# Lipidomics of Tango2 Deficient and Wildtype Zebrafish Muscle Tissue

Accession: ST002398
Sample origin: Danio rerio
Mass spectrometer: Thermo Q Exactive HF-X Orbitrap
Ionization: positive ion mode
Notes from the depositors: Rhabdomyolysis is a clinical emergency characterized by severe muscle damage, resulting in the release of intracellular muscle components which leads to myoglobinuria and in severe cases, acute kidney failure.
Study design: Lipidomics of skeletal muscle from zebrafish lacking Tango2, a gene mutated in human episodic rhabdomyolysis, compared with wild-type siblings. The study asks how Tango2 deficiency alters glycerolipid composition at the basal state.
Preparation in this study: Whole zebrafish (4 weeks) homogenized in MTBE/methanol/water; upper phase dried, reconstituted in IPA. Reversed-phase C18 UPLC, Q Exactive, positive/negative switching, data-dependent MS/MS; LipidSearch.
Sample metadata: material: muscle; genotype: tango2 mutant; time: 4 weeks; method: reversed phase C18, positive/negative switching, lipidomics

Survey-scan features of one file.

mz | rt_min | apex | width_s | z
988.8344 | 14.83 | 5.3e6 | 11 | -
279.0934 | 14.83 | 4.3e6 | 9 | -
607.3913 | 14.83 | 3.9e6 | 11 | -
702.6218 | 14.83 | 3.7e6 | 9 | -
853.7260 | 14.85 | 6.1e7 | 12 | 1
1439.4467 | 14.85 | 2.2e7 | 7 | 1
869.7001 | 14.85 | 1.3e7 | 9 | 1
828.7905 | 14.87 | 2.1e7 | 5 | -
827.7101 | 14.87 | 2.0e7 | 8 | 1
569.5416 | 14.87 | 1.5e7 | 5 | -
1653.4936 | 14.87 | 6.7e6 | 9 | 1
854.8309 | 14.87 | 6.1e6 | 5 | -
806.7285 | 14.87 | 4.4e6 | 8 | -
334.1274 | 14.87 | 4.2e6 | 17 | -
831.7431 | 14.89 | 2.6e7 | 11 | -
339.2895 | 14.89 | 2.6e7 | 48 | 1
895.7153 | 14.89 | 2.6e7 | 15 | 1
865.7646 | 14.89 | 1.7e7 | 12 | -
1757.5559 | 14.89 | 1.7e7 | 11 | 1
1679.5072 | 14.89 | 1.7e7 | 8 | 1
839.7492 | 14.89 | 1.6e7 | 12 | 1
218.8303 | 14.89 | 9.3e6 | 9 | -
1737.4960 | 14.89 | 8.7e6 | 12 | -
931.8175 | 14.89 | 7.9e6 | 20 | -
843.6872 | 14.89 | 6.4e6 | 7 | -
1731.5382 | 14.92 | 2.8e7 | 8 | 1
1705.5230 | 14.92 | 2.7e7 | 8 | 1
263.2370 | 14.92 | 9.6e6 | 9 | -
632.5699 | 14.96 | 4.0e7 | 9 | -
931.7722 | 14.96 | 2.4e7 | 19 | 1
1668.5096 | 14.96 | 6.2e6 | 8 | 1
1763.5153 | 14.96 | 5.6e6 | 8 | -
527.4822 | 14.96 | 4.9e6 | 8 | -
940.8056 | 14.98 | 3.1e7 | 7 | -
921.7310 | 14.98 | 2.6e7 | 15 | 1
866.7665 | 14.98 | 1.3e7 | 9 | -
1783.5684 | 14.98 | 1.2e7 | 8 | 1
957.8332 | 14.98 | 1.1e7 | 13 | -
1693.5197 | 14.98 | 6.6e6 | 23 | 1
677.5510 | 14.98 | 5.4e6 | 11 | -
